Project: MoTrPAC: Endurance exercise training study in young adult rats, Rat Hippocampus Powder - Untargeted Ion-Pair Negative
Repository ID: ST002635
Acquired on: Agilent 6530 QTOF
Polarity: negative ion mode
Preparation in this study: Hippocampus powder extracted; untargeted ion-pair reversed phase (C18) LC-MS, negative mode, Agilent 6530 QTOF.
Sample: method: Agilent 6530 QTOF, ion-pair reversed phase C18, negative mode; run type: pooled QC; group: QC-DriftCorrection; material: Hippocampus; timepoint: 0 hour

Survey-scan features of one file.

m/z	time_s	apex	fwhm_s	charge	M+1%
498.296	877	1.3e3	11	-	-
515.292	877	1.3e3	4	-	-
1092.021	877	1.3e3	12	-	-
1198.051	877	1.3e3	14	-	-
776.500	877	9.7e2	5	-	-
227.200	878	4.3e3	6	-	-
389.305	878	3.8e3	23	-	-
1160.936	878	2.5e3	9	-	-
518.267	878	2.0e3	6	1	30
512.311	878	1.8e3	9	1	46
767.442	878	1.7e3	6	-	-
1155.181	878	1.7e3	8	1	63
1188.050	878	1.4e3	13	-	-
992.002	878	1.4e3	11	-	-
754.516	878	1.3e3	5	-	-
557.172	878	1.3e3	8	-	-
984.992	878	1.3e3	5	-	-
727.584	878	1.3e3	15	-	-
937.395	878	1.1e3	6	-	-
1107.042	878	1.1e3	8	-	-
900.048	879	4.5e3	5	1	27
953.439	879	4.3e3	10	-	-
353.198	879	3.1e3	4	-	-
494.292	879	2.7e3	28	-	-
1123.393	879	2.0e3	10	1	55
1070.204	879	1.9e3	8	1	64
374.159	879	1.9e3	6	-	-
824.549	879	1.8e3	8	-	-
1039.422	879	1.6e3	9	-	-
768.447	879	1.5e3	6	-	-
1020.016	879	9.4e2	13	-	-
821.028	880	4.6e3	11	-	-
730.297	880	4.2e3	8	1	46
906.003	880	4.2e3	11	1	37
815.274	880	4.0e3	8	1	40
900.252	880	3.1e3	7	-	-
557.424	880	3.1e3	8	-	-
130.943	880	2.6e3	16	-	-
985.228	880	2.3e3	8	-	-
475.173	880	2.1e3	9	-	-
478.144	880	1.8e3	11	-	-
506.202	880	1.7e3	4	-	-
143.990	880	1.3e3	22	-	-
1190.035	880	1.3e3	8	-	-
1009.379	880	1.2e3	7	-	-
966.009	880	1.2e3	12	-	-
1074.027	880	1.1e3	7	-	-
554.449	880	1.1e3	11	-	-
1028.012	880	1.0e3	9	-	-
1042.025	880	9.8e2	7	-	-
668.629	880	9.6e2	11	-	-
990.985	881	3.0e3	11	-	-
199.170	881	2.6e3	4	-	-
1075.979	881	2.4e3	10	-	-
573.316	881	2.0e3	8	-	-
560.150	881	1.7e3	7	-	-
902.419	881	1.5e3	8	1	70
495.325	881	1.4e3	18	-	-
1084.026	881	1.3e3	10	-	-
231.943	881	1.3e3	7	-	-
924.402	881	1.2e3	6	-	-
141.016	881	1.2e3	9	-	-
1050.015	881	1.1e3	5	-	-
551.321	881	1.0e3	14	-	-
618.299	881	9.7e2	8	-	-
727.589	882	1.4e3	7	-	-
735.412	882	1.4e3	5	-	-
527.323	882	1.0e3	13	-	-
481.256	883	4.4e3	8	1	28
496.310	883	3.8e3	7	1	47
954.444	883	3.0e3	9	1	59
494.329	883	2.7e3	16	-	-
728.264	883	2.7e3	7	-	-
397.226	883	1.9e3	8	-	-
725.286	883	1.6e3	8	-	-
656.825	883	1.5e3	13	-	-
931.459	884	4.2e3	9	1	76
786.265	884	3.8e3	6	1	44
1129.148	884	3.2e3	7	-	-
1038.418	884	3.0e3	9	-	-
554.298	884	2.0e3	18	-	-
529.291	884	2.0e3	7	-	-
485.277	884	1.8e3	4	-	-
667.620	884	1.7e3	18	-	-
1152.028	884	1.2e3	5	-	-
882.618	884	1.2e3	5	-	-
1118.026	884	1.1e3	10	-	-
813.233	884	9.6e2	7	-	-
914.067	885	4.4e3	5	1	24
783.290	885	3.4e3	6	1	38
570.324	885	2.7e3	17	-	-
507.270	885	2.3e3	5	-	-
880.441	885	2.1e3	7	-	-
871.243	885	1.4e3	6	-	-
1082.021	885	1.0e3	8	-	-
868.559	885	9.9e2	12	-	-
845.177	886	3.8e3	4	1	28
930.155	886	2.5e3	6	-	-
533.284	886	2.5e3	4	-	-
1094.625	886	2.3e3	4	1	82
955.980	886	1.9e3	13	-	-
1138.653	886	1.8e3	4	-	-
868.267	886	1.7e3	6	-	-
1100.104	886	1.6e3	5	-	-
1185.080	886	1.5e3	6	-	-
493.335	886	1.5e3	14	-	-
390.311	886	1.3e3	7	-	-
1160.524	886	1.2e3	5	-	-
541.309	886	1.1e3	4	-	-
728.640	886	9.5e2	7	-	-
806.617	886	9.4e2	10	-	-
760.200	887	4.5e3	5	1	37
1050.598	887	4.4e3	4	1	46
730.616	887	3.8e3	11	1	58
1003.599	887	3.7e3	4	-	-
522.301	887	3.4e3	5	-	-
1015.132	887	2.2e3	6	1	30
725.224	887	2.2e3	5	-	-
1137.536	887	2.1e3	4	-	-
1047.625	887	2.0e3	4	1	69
822.609	887	1.9e3	7	-	-
1052.433	887	1.3e3	5	-	-
491.319	887	1.3e3	10	-	-
787.608	887	1.0e3	16	-	-
1186.550	887	9.4e2	4	-	-
963.551	888	3.0e3	6	-	-
919.529	889	4.1e3	7	1	43
607.284	890	1.8e3	7	-	-
685.315	890	9.4e2	6	-	-
691.258	891	1.7e3	6	-	-
592.220	891	1.0e3	9	-	-
663.267	891	9.9e2	9	-	-
670.294	892	1.1e3	6	-	-
632.276	893	1.3e3	6	-	-
653.248	894	4.5e3	5	-	-
494.297	894	2.8e3	14	-	-
864.123	896	4.6e3	6	-	-
872.387	896	4.0e3	6	-	-
949.094	896	3.3e3	6	-	-
892.449	896	3.3e3	6	1	56
1034.066	896	2.6e3	6	-	-
494.260	896	2.6e3	6	-	-
974.303	896	2.1e3	6	-	-
411.134	896	2.0e3	6	-	-
1039.960	896	1.8e3	6	-	-
495.298	896	1.5e3	10	-	-
130.935	896	1.4e3	6	-	-
984.923	896	1.1e3	6	-	-
1054.128	896	9.4e2	6	-	-
714.244	897	4.2e3	6	1	45
1049.484	897	3.7e3	6	-	-
597.260	897	3.7e3	6	-	-
1091.529	897	3.2e3	6	-	-
868.454	897	3.0e3	6	-	-
1025.486	897	2.8e3	6	-	-
884.186	897	2.2e3	6	-	-
470.227	897	2.2e3	6	-	-
708.295	897	2.2e3	6	-	-
1047.468	897	2.1e3	8	1	49
711.271	897	2.1e3	6	-	-
799.218	897	1.9e3	6	-	-
953.423	897	1.8e3	6	-	-
303.211	897	1.5e3	6	-	-
497.280	897	1.4e3	6	-	-
411.212	897	1.4e3	6	-	-
969.159	897	1.2e3	6	-	-
1033.919	897	9.7e2	6	-	-
389.281	898	2.9e3	6	-	-
755.153	898	2.7e3	6	-	-
554.261	898	2.3e3	6	-	-
840.124	898	1.9e3	6	-	-
1153.502	898	1.6e3	6	-	-
776.218	898	1.5e3	5	-	-
493.301	898	1.4e3	6	-	-
823.551	898	1.0e3	6	-	-
570.285	902	3.2e3	13	-	-
604.356	902	2.8e3	14	-	-
666.299	902	2.7e3	7	1	47
810.601	902	2.2e3	5	-	-
660.349	902	2.0e3	5	-	-
882.534	902	1.9e3	5	-	-
476.278	902	1.7e3	5	-	-
663.325	902	1.6e3	5	-	-
714.298	902	1.6e3	5	-	-
543.309	902	1.4e3	5	-	-
1124.652	902	1.3e3	4	-	-
849.200	902	1.3e3	7	-	-
1053.342	902	1.1e3	4	-	-
653.291	902	1.1e3	4	-	-
337.206	903	3.1e3	5	-	-
591.293	903	3.1e3	5	-	-
362.238	903	2.4e3	5	-	-
493.339	903	1.6e3	5	-	-
764.224	903	1.6e3	8	-	-
955.974	903	1.6e3	5	-	-
1140.670	903	1.4e3	5	-	-
1184.700	903	1.4e3	5	1	53
621.305	903	1.2e3	6	-	-
858.534	903	1.2e3	5	-	-
1052.621	903	1.2e3	4	-	-
665.095	903	1.0e3	5	-	-
762.418	903	1.0e3	4	-	-
1091.187	903	9.8e2	5	-	-
668.628	903	9.6e2	4	-	-
568.257	904	2.9e3	5	-	-
836.254	904	2.6e3	5	-	-
594.132	904	2.5e3	5	-	-
679.246	904	2.3e3	7	1	28
494.332	904	2.2e3	5	-	-
656.833	904	2.2e3	4	2	41
767.262	904	2.2e3	4	-	-
565.278	904	1.8e3	5	-	-
921.231	904	1.8e3	5	-	-
679.307	904	1.7e3	5	-	-
1040.039	904	1.5e3	5	-	-
751.278	904	1.5e3	5	-	-
571.854	904	1.4e3	5	-	-
519.365	904	1.3e3	4	-	-
316.921	904	1.2e3	4	-	-
852.237	904	1.2e3	4	-	-
727.644	904	1.1e3	5	-	-
738.209	904	1.0e3	4	-	-
1019.019	904	1.0e3	5	-	-
682.283	905	4.4e3	4	-	-
809.600	905	3.7e3	5	-	-
679.111	905	2.3e3	5	-	-
741.807	905	2.1e3	5	-	-
647.320	905	2.1e3	9	-	-
849.063	905	1.6e3	4	-	-
1166.696	905	1.6e3	5	-	-
671.353	905	1.5e3	4	1	60
764.089	905	1.4e3	5	-	-
882.617	905	1.3e3	5	-	-
934.043	905	1.2e3	5	-	-
811.598	905	1.2e3	5	-	-
797.420	905	1.1e3	4	-	-
396.147	905	1.1e3	5	-	-
673.367	905	1.0e3	4	-	-
708.408	905	9.6e2	5	-	-
962.493	906	1.1e3	7	-	-
606.279	907	3.3e3	6	-	-
1052.570	908	4.3e3	5	1	67
340.177	908	4.1e3	5	-	-
956.045	908	4.0e3	5	-	-
607.215	908	3.5e3	5	-	-
1067.104	908	3.4e3	5	-	-
496.274	908	3.3e3	8	-	-
1152.073	908	3.1e3	5	-	-
834.468	908	2.8e3	5	1	64
629.273	908	2.6e3	5	-	-
388.223	908	2.4e3	5	-	-
493.301	908	1.9e3	5	-	-
820.452	908	1.5e3	5	-	-
471.966	908	1.4e3	5	-	-
727.535	908	1.3e3	5	-	-
609.216	908	1.2e3	5	-	-
568.313	908	1.2e3	9	-	-
799.139	908	1.1e3	5	-	-
809.221	908	1.0e3	5	-	-
933.969	908	1.0e3	5	-	-
806.245	908	1.0e3	5	-	-
325.160	910	4.5e3	5	-	-
982.132	910	4.0e3	5	1	40
591.247	910	3.9e3	5	-	-
730.564	910	3.0e3	5	-	-
1137.541	910	2.7e3	5	-	-
573.377	910	2.5e3	5	-	-
1004.543	910	2.3e3	5	-	-
826.722	910	2.3e3	5	-	-
1039.961	910	2.2e3	5	-	-
1166.605	910	1.9e3	5	-	-
724.247	910	1.9e3	5	-	-
919.439	910	1.6e3	5	-	-
594.087	910	1.6e3	5	-	-
764.027	910	1.5e3	5	-	-
667.573	910	1.5e3	5	-	-
849.003	910	1.3e3	5	-	-
657.226	910	1.3e3	5	-	-
1017.538	910	1.2e3	5	-	-
787.552	910	1.2e3	5	-	-
297.131	910	1.1e3	5	-	-
468.993	910	9.8e2	5	-	-
684.298	910	9.5e2	5	-	-
679.195	911	3.4e3	5	-	-
470.225	911	2.8e3	5	-	-
764.164	911	2.7e3	5	-	-
389.279	911	2.6e3	5	-	-
381.204	911	2.1e3	5	-	-
996.665	911	2.1e3	5	-	-
656.781	911	1.8e3	5	-	-
822.546	911	1.7e3	5	-	-
708.353	911	1.4e3	5	-	-
1019.078	911	1.2e3	5	-	-
1189.016	911	1.1e3	5	-	-
231.927	911	9.9e2	5	-	-
527.297	912	2.4e3	6	-	-
632.350	913	1.4e3	10	-	-
673.368	914	4.6e3	5	-	-
983.995	914	4.2e3	138	-	-
527.337	914	4.2e3	4	-	-
526.296	914	4.0e3	5	-	-
716.258	914	2.8e3	4	-	-
543.327	914	2.5e3	5	-	-
801.236	914	2.4e3	3	-	-
607.336	914	2.0e3	10	-	-
493.339	914	1.6e3	4	-	-
602.348	914	1.5e3	14	-	-
747.343	914	1.5e3	4	-	-
549.320	914	1.5e3	5	-	-
425.259	914	1.4e3	4	-	-
744.369	914	1.4e3	6	-	-
760.427	914	1.4e3	5	-	-
513.310	914	1.4e3	5	-	-
667.624	914	1.3e3	19	-	-
730.315	914	1.3e3	5	-	-
668.628	914	9.8e2	21	-	-
840.465	914	9.5e2	7	-	-
1008.224	915	3.8e3	4	-	-
458.349	915	2.8e3	5	-	-
1104.684	915	2.7e3	6	-	-
1093.201	915	2.6e3	4	-	-
469.284	915	2.1e3	5	-	-
340.204	915	1.6e3	5	-	-
723.379	915	1.5e3	9	-	-
297.153	915	1.3e3	9	-	-
1166.696	915	1.2e3	7	-	-
999.639	915	1.1e3	4	-	-
606.330	915	1.0e3	8	-	-
684.409	916	3.7e3	8	1	40
670.393	916	3.2e3	7	1	45
461.292	916	2.8e3	12	-	-
798.564	916	1.9e3	4	-	-
707.212	916	1.7e3	5	-	-
589.389	916	1.7e3	8	-	-
1126.610	916	1.5e3	8	1	40
610.315	916	1.3e3	13	-	-
1026.319	916	1.3e3	7	-	-
526.459	916	1.2e3	6	-	-
495.299	916	1.2e3	23	-	-
566.501	916	1.1e3	7	-	-
523.295	916	1.1e3	4	-	-
545.278	916	1.1e3	10	-	-
586.339	916	1.0e3	4	-	-
460.285	916	9.5e2	5	-	-
1004.337	917	4.6e3	8	1	51
534.282	917	3.0e3	6	1	27
950.389	917	2.6e3	7	1	70
1019.650	917	2.6e3	8	1	57
481.329	917	2.6e3	5	-	-
359.220	917	2.5e3	6	-	-
1023.647	917	2.4e3	7	-	-
622.233	917	2.1e3	8	-	-
720.408	917	1.8e3	7	-	-
362.195	917	1.8e3	6	-	-
1041.635	917	1.4e3	8	1	58
899.236	917	1.3e3	8	-	-
1134.656	918	4.5e3	7	1	58
1075.693	918	4.2e3	13	-	-
728.280	918	3.8e3	11	-	-
277.218	918	3.6e3	7	1	21
1032.591	918	3.1e3	5	1	50
652.383	918	2.1e3	9	1	41
820.515	918	1.8e3	8	1	34
807.510	918	1.7e3	8	1	68
894.257	918	1.5e3	9	-	-
1117.566	918	1.5e3	5	-	-
834.530	918	1.2e3	8	-	-
800.356	918	1.1e3	9	-	-
888.307	918	1.0e3	10	-	-
796.551	918	9.8e2	5	-	-
143.992	919	3.4e3	13	-	-
806.305	919	2.3e3	8	1	36
605.479	919	2.2e3	5	-	-
312.178	919	2.2e3	7	-	-
309.205	919	1.9e3	6	-	-
806.501	919	1.6e3	9	-	-
528.475	919	1.6e3	19	1	55
1034.609	919	1.6e3	9	-	-
391.208	919	1.4e3	5	-	-
804.536	919	1.2e3	6	-	-
1031.637	919	1.1e3	11	-	-
141.017	919	1.0e3	16	-	-
594.340	919	9.9e2	7	-	-
1182.714	919	9.8e2	5	-	-
724.301	920	4.6e3	9	1	31
718.354	920	3.7e3	10	1	50
1131.680	920	3.2e3	5	1	61
803.329	920	2.0e3	9	-	-
990.583	920	1.8e3	8	-	-
891.282	920	1.4e3	8	-	-
608.355	920	1.3e3	12	-	-
987.610	920	1.3e3	7	1	69
1052.334	920	1.3e3	10	-	-
541.335	920	1.1e3	8	-	-
1038.646	920	9.7e2	6	-	-
622.339	920	9.4e2	6	-	-
205.082	920	9.4e2	8	-	-
1045.666	921	3.4e3	7	1	63
809.281	921	2.7e3	10	1	27
484.364	921	2.3e3	10	1	47
